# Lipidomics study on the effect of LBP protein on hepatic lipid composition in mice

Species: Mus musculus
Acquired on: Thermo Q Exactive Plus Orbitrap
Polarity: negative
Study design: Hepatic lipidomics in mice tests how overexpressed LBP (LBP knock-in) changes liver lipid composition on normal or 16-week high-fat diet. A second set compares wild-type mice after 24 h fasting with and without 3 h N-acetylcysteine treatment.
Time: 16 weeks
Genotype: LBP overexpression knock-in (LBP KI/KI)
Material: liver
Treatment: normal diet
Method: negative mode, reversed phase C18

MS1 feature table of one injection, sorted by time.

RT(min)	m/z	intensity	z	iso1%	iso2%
9.46	848.4820	1.3e5	-	-	-
9.46	884.4701	1.3e5	-	-	-
9.46	1104.4521	1.1e5	-	-	-
9.46	916.4665	1.0e5	1	61	-
9.46	862.5912	1.0e5	-	-	-
9.46	1098.4374	9.4e4	-	-	-
9.46	1046.4234	8.6e4	-	-	-
9.46	842.5422	7.2e4	-	-	-
9.46	455.0982	5.6e4	-	-	-
9.48	1017.5185	2.4e5	-	-	-
9.48	210.9477	2.0e5	-	-	-
9.48	848.5378	1.6e5	-	-	-
9.48	269.1739	6.4e4	-	-	-
9.48	221.1527	5.4e4	-	-	-
9.48	513.3760	5.3e4	-	-	-
9.50	221.8899	2.3e5	-	-	-
9.50	301.5444	2.1e5	-	-	-
9.50	1085.5034	1.7e5	-	-	-
9.50	500.3641	1.7e5	-	-	-
9.50	215.0201	1.6e5	-	-	-
9.50	761.5776	1.6e5	-	-	-
9.50	849.5422	1.5e5	-	-	-
9.50	222.1409	1.3e5	-	-	-
9.50	1056.5323	1.2e5	-	-	-
9.50	858.5196	1.1e5	-	-	-
9.50	971.5157	8.6e4	-	-	-
9.50	527.3918	8.3e4	-	-	-
9.50	329.2309	7.6e4	-	-	-
9.50	513.3398	6.8e4	-	-	-
9.50	297.1683	6.2e4	-	-	-
9.50	910.5289	5.2e4	-	-	-
9.50	527.3553	5.1e4	-	-	-
9.50	248.8978	4.6e4	-	-	-
9.52	880.5894	1.2e5	-	-	-
9.52	213.0750	1.0e5	-	-	-
9.52	851.5584	9.9e4	-	-	-
9.52	722.4570	9.8e4	-	-	-
9.52	341.1064	9.0e4	-	-	-
9.52	390.9038	6.5e4	-	-	-
9.52	271.0051	5.3e4	-	-	-
9.52	1048.5109	4.5e4	-	-	-
9.55	974.5007	2.1e5	1	40	-
9.55	1100.5187	2.1e5	-	-	-
9.55	1026.5154	2.0e5	1	75	-
9.55	207.1427	2.0e5	-	-	-
9.55	810.5619	1.9e5	1	51	-
9.55	820.5414	1.6e5	1	62	-
9.55	1042.4874	1.6e5	1	50	-
9.55	880.5339	1.5e5	1	69	-
9.55	845.5595	1.2e5	-	-	-
9.55	1094.5020	1.2e5	-	-	-
9.55	207.3937	1.0e5	-	-	-
9.55	1110.4771	8.5e4	-	-	-
9.55	229.1789	5.7e4	-	-	-
9.55	256.2343	4.8e4	-	-	-
9.57	860.4331	2.4e5	-	-	-
9.57	912.4477	2.3e5	-	-	-
9.57	840.4487	1.6e5	-	-	-
9.57	834.4528	1.5e5	-	-	-
9.57	928.4203	1.5e5	-	-	-
9.57	799.4792	1.4e5	-	-	-
9.57	289.8834	6.7e4	-	-	-
9.57	275.1478	4.5e4	-	-	-
9.57	909.4423	4.3e4	-	-	-
9.59	858.5453	2.8e5	1	46	-
9.59	772.4616	2.7e5	-	-	-
9.59	967.5486	2.4e5	1	65	-
9.59	986.4514	1.9e5	-	-	-
9.59	882.4832	1.9e5	1	57	-
9.59	798.4659	1.5e5	-	-	-
9.59	980.4343	1.5e5	1	55	-
9.59	1054.4417	9.6e4	-	-	-
9.59	926.5280	8.1e4	-	-	-
9.59	228.1585	6.7e4	-	-	-
9.59	225.1474	5.3e4	-	-	-
9.59	249.1475	5.0e4	-	-	-
9.59	267.1417	4.8e4	-	-	-
9.62	1035.5351	1.1e5	-	-	-
9.62	953.5345	7.3e4	-	-	-
9.62	231.0027	5.8e4	-	-	-
9.62	228.9582	4.8e4	-	-	-
9.62	549.1640	4.3e4	-	-	-
9.64	908.5580	2.6e5	1	63	-
9.64	844.5059	1.9e5	1	43	-
9.64	990.5610	1.5e5	1	60	-
9.64	976.5462	9.0e4	-	-	-
9.64	281.1738	5.2e4	-	-	-
9.64	225.8952	4.9e4	-	-	-
9.66	870.4760	2.0e5	-	-	-
9.66	840.5130	1.4e5	-	-	-
9.66	1494.8207	1.3e5	1	80	-
9.66	886.4491	1.3e5	-	-	-
9.66	600.5171	9.2e4	-	-	-
9.66	866.5867	9.0e4	-	-	-
9.66	860.4714	8.7e4	-	-	-
9.66	469.0178	4.7e4	-	-	-
9.66	330.9187	4.5e4	-	-	-
9.66	238.8682	4.0e4	-	-	-
9.68	836.5386	2.8e5	1	46	11
9.68	798.4782	2.3e5	-	-	-
9.68	1012.4677	1.9e5	1	51	-
9.68	938.4636	1.7e5	1	49	-
9.68	1006.4505	1.2e5	-	-	-
9.68	745.4794	1.2e5	-	-	-
9.68	866.4590	1.2e5	1	61	-
9.68	954.4369	1.0e5	-	-	-
9.68	1080.4520	9.5e4	-	-	-
9.68	682.4235	9.3e4	-	-	-
9.68	934.4477	9.0e4	-	-	-
9.68	892.4690	8.9e4	-	-	-
9.68	824.4797	7.6e4	-	-	-
9.68	1022.4249	6.2e4	-	-	-
9.68	908.5008	5.8e4	-	-	-
9.68	214.9519	5.3e4	-	-	-
9.68	209.1164	5.2e4	-	-	-
9.68	393.8911	4.9e4	-	-	-
9.68	854.5102	4.4e4	-	-	-
9.71	254.9149	1.6e5	-	-	-
9.71	362.9384	1.4e5	-	-	-
9.71	333.1329	1.4e5	-	-	-
9.71	568.4914	1.3e5	-	-	-
9.71	306.9169	1.3e5	-	-	-
9.71	322.9020	1.1e5	-	-	-
9.71	456.8582	1.1e5	-	-	-
9.71	440.8857	9.4e4	-	-	-
9.71	288.9343	8.8e4	-	-	-
9.71	388.8713	8.1e4	-	-	-
9.71	903.5119	7.4e4	-	-	-
9.71	215.0236	6.7e4	-	-	-
9.71	404.8792	6.4e4	-	-	-
9.71	240.8689	6.2e4	-	-	-
9.71	576.8602	6.0e4	-	-	-
9.71	308.9139	5.9e4	-	-	-
9.71	592.8331	5.9e4	-	-	-
9.71	375.8753	5.8e4	-	-	-
9.71	254.9371	5.3e4	-	-	-
9.71	488.8906	4.7e4	-	-	-
9.71	634.8212	4.6e4	-	-	-
9.71	827.3870	4.5e4	-	-	-
9.71	424.9084	4.5e4	-	-	-
9.71	336.9393	4.4e4	-	-	-
9.71	498.8461	4.3e4	-	-	-
9.73	514.8896	2.4e5	-	-	-
9.73	276.7972	1.6e5	-	-	-
9.73	211.8808	1.5e5	-	-	-
9.73	530.8626	1.5e5	-	-	-
9.73	650.3979	1.4e5	-	-	-
9.73	304.9121	1.4e5	-	-	-
9.73	582.8774	1.3e5	-	-	-
9.73	588.8938	1.3e5	-	-	-
9.73	226.9640	1.3e5	-	-	-
9.73	258.9139	1.2e5	-	-	-
9.73	442.8914	9.6e4	-	-	-
9.73	468.8934	8.7e4	-	-	-
9.73	436.8749	8.6e4	-	-	-
9.73	558.4624	7.7e4	-	-	-
9.73	372.8988	7.0e4	-	-	-
9.73	371.8982	6.9e4	-	-	-
9.73	262.8778	6.3e4	-	-	-
9.73	536.8805	5.9e4	-	-	-
9.73	279.8546	5.4e4	-	-	-
9.73	566.8340	5.2e4	-	-	-
9.73	503.8780	5.2e4	-	-	-
9.73	384.8722	4.7e4	-	-	-
9.73	578.8657	4.6e4	-	-	-
9.73	556.8776	4.5e4	-	-	-
9.73	640.8377	4.4e4	-	-	-
9.73	332.8576	3.9e4	-	-	-
9.73	540.8178	3.7e4	-	-	-
9.75	520.9065	2.4e5	-	-	-
9.75	1478.8652	1.6e5	1	86	40
9.75	384.8588	9.0e4	-	-	-
9.75	962.4659	8.7e4	1	51	-
9.75	666.8373	7.1e4	-	-	-
9.75	510.8779	7.1e4	-	-	-
9.75	650.8641	6.5e4	-	-	-
9.75	452.8452	4.6e4	-	-	-
9.78	968.4800	2.0e5	1	52	-
9.78	822.4785	9.4e4	-	-	-
9.78	875.5614	9.4e4	1	69	-
9.78	1036.4686	8.9e4	1	54	-
9.78	816.5122	7.8e4	-	-	-
9.78	439.8854	6.7e4	-	-	-
9.78	656.8811	5.9e4	-	-	-
9.78	1223.7564	5.9e4	1	102	-
9.78	786.5616	5.9e4	-	-	-
9.78	890.4643	5.7e4	-	-	-
9.78	1104.4554	5.0e4	-	-	-
9.78	217.9968	3.9e4	-	-	-
9.80	367.9039	2.3e5	-	-	-
9.80	824.5406	1.3e5	1	55	-
9.80	247.8078	1.1e5	-	-	-
9.80	435.8911	9.9e4	-	-	-
9.80	910.4491	6.2e4	-	-	-
9.80	522.1917	5.7e4	-	-	-
9.80	215.0305	4.5e4	-	-	-
9.80	1046.4243	4.0e4	-	-	-
9.80	895.4801	3.8e4	-	-	-
9.80	1098.4353	3.7e4	-	-	-
9.82	1452.8492	2.6e5	1	72	-
9.82	981.5652	1.8e5	1	51	-
9.82	249.8059	6.5e4	-	-	-
9.82	396.8895	4.2e4	-	-	-
9.84	1023.5341	2.2e5	-	-	-
9.84	952.5458	2.2e5	-	-	-
9.84	598.5021	1.8e5	-	-	-
9.84	1091.5205	1.2e5	-	-	-
9.84	588.4731	9.8e4	-	-	-
9.84	455.0988	6.2e4	-	-	-
9.84	214.9488	4.9e4	-	-	-
9.84	227.1632	3.8e4	-	-	-
9.87	1144.5192	1.8e5	1	49	-
9.87	1020.5242	1.2e5	1	55	-
9.87	346.0154	5.7e4	-	-	-
9.87	513.3760	5.0e4	-	-	-
9.87	275.1116	4.7e4	-	-	-
9.87	214.1430	4.7e4	-	-	-
9.87	499.3254	4.4e4	-	-	-
9.87	324.2521	4.0e4	-	-	-
9.87	300.2603	3.8e4	-	-	-
9.87	292.0424	3.8e4	-	-	-
9.89	1008.5457	2.8e5	1	57	-
9.89	922.5727	2.5e5	1	51	-
9.89	1150.5341	2.4e5	1	69	-
9.89	1076.5307	2.3e5	1	59	-
9.89	219.6466	2.3e5	-	-	-
9.89	930.5486	1.9e5	1	46	-
9.89	1092.5044	1.8e5	1	62	-
9.89	1004.5337	1.7e5	1	55	50
9.89	938.5422	1.3e5	1	60	-
9.89	963.5591	1.3e5	-	-	-
9.89	895.5775	1.2e5	-	-	-
9.89	1160.4917	1.2e5	1	73	-
9.89	219.8976	1.1e5	-	-	-
9.89	1218.5214	1.1e5	1	56	-
9.89	990.5614	1.0e5	1	63	95
9.89	492.3588	1.0e5	-	-	-
9.89	962.5478	1.0e5	-	-	-
9.89	871.5520	9.5e4	-	-	-
9.89	1212.5015	9.4e4	1	52	-
9.89	877.4970	8.9e4	-	-	-
9.89	1060.5532	8.6e4	-	-	-
9.89	1228.4788	7.4e4	-	-	-
9.89	1066.5176	4.6e4	-	-	-
9.89	223.1321	4.4e4	-	-	-
9.89	284.1928	4.1e4	-	-	-
9.91	791.5386	1.7e5	-	-	-
9.91	1030.5352	1.3e5	1	64	-
9.91	493.2386	1.2e5	-	-	-
9.91	301.5467	1.1e5	-	-	-
9.91	1072.5179	1.1e5	-	-	-
9.91	211.0957	9.1e4	-	-	-
9.91	858.5225	7.3e4	1	62	-
9.91	241.1789	6.9e4	-	-	-
9.91	1140.5062	5.9e4	-	-	-
9.91	1150.4701	4.4e4	-	-	-
9.94	926.4687	1.7e5	-	-	-
9.94	842.5865	1.5e5	-	-	-
9.94	702.5042	1.0e5	-	-	-
9.94	994.4566	7.9e4	-	-	-
9.94	807.4881	4.3e4	-	-	-
9.94	245.1010	4.0e4	-	-	-
9.96	247.8079	1.4e5	-	-	-
9.96	219.8434	5.6e4	-	-	-
9.96	443.8625	5.3e4	-	-	-
9.96	203.0906	4.8e4	-	-	-
9.96	221.8404	4.2e4	-	-	-
9.98	816.5118	2.8e5	1	48	-
9.98	888.4927	1.8e5	1	53	-
9.98	884.4987	1.4e5	1	49	-
9.98	211.8808	1.2e5	-	-	-
9.98	294.9511	1.1e5	-	-	-
9.98	524.8450	9.1e4	-	-	-
9.98	238.9299	8.6e4	-	-	-
9.98	508.8722	8.2e4	-	-	-
9.98	368.8869	8.2e4	-	-	-
9.98	970.4946	7.3e4	-	-	-
9.98	592.8328	7.1e4	-	-	-
9.98	400.9064	5.3e4	-	-	-
9.98	356.9188	5.0e4	-	-	-
9.98	317.9493	4.2e4	-	-	-
10.01	326.9009	2.6e5	-	-	-
10.01	520.9068	2.3e5	-	-	-
10.01	462.8753	1.7e5	-	-	-
10.01	276.7972	1.4e5	-	-	-
10.01	582.8771	1.4e5	-	-	-
10.01	699.4737	1.3e5	-	-	-
10.01	598.8503	1.1e5	-	-	-
10.01	374.9040	1.0e5	-	-	-
10.01	248.8980	8.1e4	-	-	-
10.01	390.8896	8.0e4	-	-	-
10.01	402.8821	7.8e4	-	-	-
10.01	510.8779	7.6e4	-	-	-
10.01	650.8640	7.4e4	-	-	-
10.01	262.8779	6.9e4	-	-	-
10.01	504.8622	6.7e4	-	-	-
10.01	300.8999	6.2e4	-	-	-
10.01	666.8376	5.0e4	-	-	-
10.01	430.9252	4.9e4	-	-	-
10.01	576.8600	4.8e4	-	-	-
10.01	395.8908	4.6e4	-	-	-
10.01	332.9194	4.5e4	-	-	-
10.01	806.4866	3.9e4	-	-	-
10.03	862.5560	1.6e5	-	-	-
10.03	814.5917	8.6e4	-	-	-
10.03	928.5252	7.7e4	-	-	-
10.03	861.5417	7.1e4	-	-	-
10.03	316.8850	4.6e4	-	-	-
10.05	908.5125	2.6e5	1	51	-
10.05	976.5001	2.2e5	1	51	-
10.05	992.4729	2.1e5	1	44	-
10.05	904.5017	2.1e5	1	72	-
10.05	1044.4883	1.8e5	-	-	-
10.05	901.5765	1.7e5	1	59	-
10.05	1118.4917	1.5e5	-	-	-
10.05	1027.2474	1.4e5	-	-	-
10.05	1112.4747	1.4e5	-	-	-
10.05	972.4895	1.2e5	-	-	-
10.05	1128.4468	1.0e5	-	-	-
10.05	838.5134	9.9e4	1	48	-
10.05	1061.4658	9.3e4	-	-	-
10.05	860.4622	8.1e4	1	75	-
10.05	509.4537	6.0e4	-	-	-
10.05	894.5409	5.6e4	-	-	-
10.08	924.4859	1.9e5	1	45	-
10.08	770.5241	1.6e5	-	-	-
10.08	830.5195	1.5e5	1	59	-
10.08	299.9168	1.3e5	-	-	-
10.08	214.9982	1.3e5	-	-	-
10.08	774.5405	1.2e5	1	36	-
10.08	718.5331	1.1e5	-	-	-
10.08	214.9483	5.2e4	-	-	-
10.08	223.9763	4.0e4	-	-	-
10.10	230.9539	2.5e5	-	-	-
10.10	911.5668	1.6e5	-	-	-
10.10	273.1325	4.0e4	-	-	-
10.12	1076.5198	2.3e5	1	66	-
10.12	930.5140	2.3e5	1	67	-
10.12	298.9999	7.0e4	-	-	-
10.12	467.2396	6.3e4	-	-	-
10.12	281.2101	5.2e4	-	-	-
10.12	460.3270	4.6e4	-	-	-
10.14	1018.4888	2.8e5	1	46	-
10.14	842.5874	2.1e5	-	-	-
10.14	1070.5029	1.6e5	1	80	-
10.14	924.5211	1.4e5	-	-	-
10.14	986.5419	1.2e5	-	-	-
10.14	361.1608	1.1e5	-	-	-
10.14	257.1739	1.0e5	-	-	-
10.17	805.4857	2.8e5	-	-	-
10.17	888.5322	2.8e5	1	78	-
10.17	750.5396	2.5e5	-	-	-
10.17	918.5496	2.4e5	1	65	48
10.17	805.6626	2.4e5	-	-	-
10.17	201.3994	2.1e5	-	-	-
10.17	239.9010	2.1e5	-	-	-
10.17	221.0227	2.1e5	-	-	-
10.17	1701.1171	1.9e5	-	-	-
10.17	991.5038	1.5e5	-	-	-
10.17	201.6444	1.2e5	-	-	-
10.17	218.1397	1.1e5	-	-	-
10.17	314.2397	1.1e5	-	-	-
10.17	219.0854	8.4e4	-	-	-
10.17	215.0653	7.3e4	-	-	-
10.19	227.0906	1.3e5	-	-	-
10.19	995.4997	1.2e5	1	51	-
10.19	225.1113	1.1e5	-	-	-
10.19	241.1061	8.0e4	-	-	-
10.19	341.2673	7.8e4	-	-	-
10.19	217.1060	7.1e4	-	-	-
10.21	889.5768	2.0e5	1	69	-
10.21	1682.1450	1.5e5	1	155	-
10.21	215.9857	8.4e4	-	-	-
10.21	492.3587	6.9e4	-	-	-
10.21	239.1270	6.8e4	-	-	-
10.21	255.1219	6.4e4	-	-	-
10.21	299.9584	5.9e4	-	-	-
10.21	231.0028	5.4e4	-	-	-
10.23	1440.8501	2.3e5	1	77	-
10.23	213.8975	1.8e5	-	-	-
10.23	920.4917	1.8e5	-	-	-
10.23	213.6530	1.5e5	-	-	-
10.23	233.1011	1.4e5	-	-	-
10.23	343.2465	1.3e5	-	-	-
10.23	907.5523	9.7e4	-	-	-
10.23	229.1062	9.7e4	-	-	-
10.23	285.9064	8.0e4	-	-	-
10.23	225.9581	7.8e4	-	-	-
10.23	213.0133	7.8e4	-	-	-
10.23	215.1633	6.0e4	-	-	-
10.26	984.5445	2.8e5	1	62	-
10.26	994.4975	1.8e5	-	-	-
10.26	1498.8907	1.8e5	1	81	-
10.26	1000.5164	1.8e5	-	-	-
10.26	297.2049	1.0e5	-	-	-
10.26	257.1375	9.8e4	-	-	-
10.28	912.5443	2.6e5	-	-	-
10.28	948.5898	2.1e5	1	53	-
10.28	1052.5312	1.7e5	1	79	-
10.28	1068.5030	1.7e5	-	-	-
